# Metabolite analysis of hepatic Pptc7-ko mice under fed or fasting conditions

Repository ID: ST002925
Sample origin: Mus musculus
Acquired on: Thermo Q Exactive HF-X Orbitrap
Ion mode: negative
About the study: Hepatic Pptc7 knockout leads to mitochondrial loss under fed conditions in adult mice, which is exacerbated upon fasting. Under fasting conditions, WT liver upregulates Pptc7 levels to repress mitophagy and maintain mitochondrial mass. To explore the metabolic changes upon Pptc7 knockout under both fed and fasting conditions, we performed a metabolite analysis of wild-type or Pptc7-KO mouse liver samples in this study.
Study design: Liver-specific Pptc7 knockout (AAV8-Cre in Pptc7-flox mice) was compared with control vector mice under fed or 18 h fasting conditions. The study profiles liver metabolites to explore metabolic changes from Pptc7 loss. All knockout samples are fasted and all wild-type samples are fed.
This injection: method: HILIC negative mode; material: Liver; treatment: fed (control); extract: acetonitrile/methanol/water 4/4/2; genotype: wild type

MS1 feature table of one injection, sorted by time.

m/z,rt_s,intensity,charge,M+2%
134.046,3,2.0e6,-,-
93.008,3,1.4e6,-,-
136.990,3,1.2e6,-,-
106.980,3,5.7e5,-,-
124.001,4,3.0e6,-,-
135.970,4,2.1e6,-,-
116.024,4,1.4e6,-,-
119.946,4,1.1e6,-,-
85.003,5,2.1e6,-,-
140.907,5,6.8e5,-,-
93.008,6,1.4e6,-,-
146.849,7,6.6e5,-,-
117.928,7,6.6e5,-,-
140.985,9,4.9e5,-,-
127.000,11,5.3e5,-,-
223.020,13,2.9e6,-,-
142.019,14,2.6e6,-,-
119.946,14,9.8e5,-,-
146.849,15,8.2e5,-,-
140.907,15,8.2e5,-,-
141.123,15,6.8e5,-,-
147.079,15,6.7e5,-,-
154.875,15,6.1e5,-,-
232.694,15,5.6e5,-,-
155.124,15,5.2e5,-,-
116.933,15,1.0e6,-,-
248.973,17,1.3e6,-,-
315.927,17,1.3e6,-,-
143.020,17,5.2e5,-,-
111.019,17,5.2e5,-,-
374.894,17,4.6e6,1,-
91.029,17,9.1e5,-,-
276.943,17,5.4e5,-,-
85.003,18,2.0e6,-,-
244.897,18,1.4e6,-,-
231.943,18,6.7e5,-,-
119.946,19,1.2e6,-,-
156.004,19,1.1e6,-,-
128.034,19,9.4e5,-,-
116.024,19,1.4e6,-,-
